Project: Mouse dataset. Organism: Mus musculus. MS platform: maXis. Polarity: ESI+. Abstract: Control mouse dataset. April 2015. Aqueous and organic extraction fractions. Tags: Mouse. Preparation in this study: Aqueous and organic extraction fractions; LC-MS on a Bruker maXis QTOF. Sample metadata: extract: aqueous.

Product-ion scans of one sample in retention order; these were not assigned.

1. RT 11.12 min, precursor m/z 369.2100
strong (>30%): 369.212
medium (5-30%): 319.199 110.973 339.205 309.947 247.933 239.099 321.203 271.037 317.999 203.071 251.098 341.189 297.982 243.092 338.960 274.138 239.071 249.101 269.921 342.948 124.082

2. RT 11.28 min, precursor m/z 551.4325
strong (>30%): 313.204 295.195 331.215
medium (5-30%): 296.198 314.210 257.248 332.218 317.189 333.211 349.217 276.229 304.243 223.132 417.312 125.000 350.237 296.236 398.987 151.065 312.758 443.351 246.964

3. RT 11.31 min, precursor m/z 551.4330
strong (>30%): 313.204 295.193 331.213
medium (5-30%): 314.206 332.211 257.248 296.195 276.226 285.224 303.736 141.113 528.309 484.300 110.107 125.138 275.260 287.764 363.195 241.141 156.079 279.210 311.727

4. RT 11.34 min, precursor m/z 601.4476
strong (>30%): 345.210
medium (5-30%): 363.221 346.216 364.223
weak (<5%): 343.192 262.075 365.229 165.082 183.106 499.314 345.040 357.265 176.982 310.197 344.900 343.228 168.113 260.043 265.995 295.199 173.095 131.005

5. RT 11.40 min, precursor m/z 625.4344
strong (>30%): 622.028 623.030
medium (5-30%): 540.004 393.970 477.991 369.211 455.984 558.017 541.010
weak (<5%): 415.972 331.958 413.972 475.992 269.937 395.970

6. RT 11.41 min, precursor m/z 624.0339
strong (>30%): 622.029
medium (5-30%): 540.005 477.990

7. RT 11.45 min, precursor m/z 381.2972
strong (>30%): 295.194 313.201 331.216 360.250
medium (5-30%): 296.200 287.076 170.932 332.880 239.068 312.047 228.074 256.991 239.158 338.953 315.229 202.074 281.239 299.186 187.078 311.822 260.869 202.955

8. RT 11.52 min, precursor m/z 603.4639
strong (>30%): 339.221 321.210
medium (5-30%): 357.231 340.224 322.216 358.234
weak (<5%): 323.217 265.248

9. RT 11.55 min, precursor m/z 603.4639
strong (>30%): 339.220 321.210
medium (5-30%): 357.231 340.223 322.213 358.231

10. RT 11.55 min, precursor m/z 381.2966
strong (>30%): 185.010 170.996 189.005 199.024 172.993 142.997 187.005 174.989 139.004 201.014 181.052 131.000 339.223 167.037 195.066 321.211 153.020 165.020 203.022 205.014
medium (5-30%): 155.013 193.052

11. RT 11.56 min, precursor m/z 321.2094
strong (>30%): 321.209
medium (5-30%): 135.116 110.978 149.128 115.981 177.157 265.244 287.158 107.086 209.199 109.105 111.080 168.043 195.007 175.071 153.125 181.156 182.059 196.071 302.170 137.034 138.037

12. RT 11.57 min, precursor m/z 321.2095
strong (>30%): 321.210
medium (5-30%): 163.148 247.237 133.033 135.115 177.164 240.101 251.132 120.024 195.106 111.117 179.020 227.101 153.127 167.177 222.088 191.184 213.119 179.078 318.763 279.157 97.100

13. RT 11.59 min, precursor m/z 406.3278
strong (>30%): 339.220 321.210
medium (5-30%): 357.231 340.224 322.214 360.325 406.324
weak (<5%): 337.196 358.237 233.111 219.091 323.220

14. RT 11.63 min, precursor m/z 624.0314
strong (>30%): 622.029
medium (5-30%): 540.006
weak (<5%): 477.990 558.014 393.971

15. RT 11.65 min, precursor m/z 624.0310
strong (>30%): 622.029
medium (5-30%): 540.006 477.988
weak (<5%): 558.018 475.991 393.970 455.990

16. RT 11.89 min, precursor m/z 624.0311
strong (>30%): 622.028
medium (5-30%): 540.004 477.989
weak (<5%): 393.970 558.014 415.974

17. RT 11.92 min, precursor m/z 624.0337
strong (>30%): 622.029
medium (5-30%): 540.004 477.988
weak (<5%): 558.013 475.994

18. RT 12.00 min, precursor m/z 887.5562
strong (>30%): 627.532 341.303 628.538
medium (5-30%): 629.540 283.017 885.573 203.177 342.306 885.530 155.008 735.885 119.084 703.031 163.063 173.017 887.555 603.523 668.301 532.250 284.012 103.055 611.138

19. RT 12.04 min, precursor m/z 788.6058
strong (>30%): 184.073
medium (5-30%): 185.076 186.076 605.541 120.082 424.789 424.854 616.596 500.529 214.040 616.161 222.986 266.254 186.898 420.456 541.801 644.439 181.171 556.811 617.466 626.325 620.566

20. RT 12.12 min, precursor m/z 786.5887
strong (>30%): 184.073
medium (5-30%): 603.521 604.542 654.548 125.002 657.713 285.221 515.244 523.526 473.434 531.268 133.089 576.141 274.099 331.063 137.131 642.380 703.237 485.886 564.128 245.128 343.216

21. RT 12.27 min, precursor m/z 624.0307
strong (>30%): 622.029
medium (5-30%): 540.005 477.986
weak (<5%): 558.016 475.994 624.033 393.968 455.987

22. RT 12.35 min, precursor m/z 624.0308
strong (>30%): 622.029
medium (5-30%): 540.006 477.990 558.017
weak (<5%): 393.971 455.986 415.969

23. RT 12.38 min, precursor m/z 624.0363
strong (>30%): 622.028
medium (5-30%): 540.008
weak (<5%): 477.988 475.993 455.987 624.032 331.954

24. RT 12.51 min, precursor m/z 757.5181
strong (>30%): 757.512 184.074
medium (5-30%): 749.309 308.867 673.993 190.120 124.995 392.009 350.884 431.903 527.171 466.854 477.975 387.240 252.866 629.957 754.516 349.175 568.657 183.114 393.848 526.258

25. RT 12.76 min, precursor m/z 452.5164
strong (>30%): 452.517 312.362
medium (5-30%): 184.071 223.965 313.362 256.009 237.762 215.882 281.038 386.684 136.927 160.953 212.065 309.311 310.337 217.083 291.803 245.864 331.980 413.292 275.091 181.027

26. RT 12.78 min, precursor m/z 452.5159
strong (>30%): 452.519
medium (5-30%): 312.363 184.885 297.000 306.803 44.957 195.086 298.991 246.945 136.938 176.993 255.004 379.071 277.105 394.365 124.118 183.184 294.167 115.964 155.014 255.080 310.348

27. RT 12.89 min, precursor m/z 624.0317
strong (>30%): 622.028
medium (5-30%): 540.007 477.989 558.017
weak (<5%): 624.035 455.987 393.972

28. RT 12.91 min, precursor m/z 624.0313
strong (>30%): 622.029
medium (5-30%): 540.005 477.989
weak (<5%): 558.013 393.968 455.987 475.997 351.960

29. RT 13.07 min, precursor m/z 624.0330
strong (>30%): 622.029
medium (5-30%): 540.007
weak (<5%): 477.985 558.015

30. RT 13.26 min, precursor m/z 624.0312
strong (>30%): 622.028
medium (5-30%): 540.006 477.988
weak (<5%): 558.014 624.030
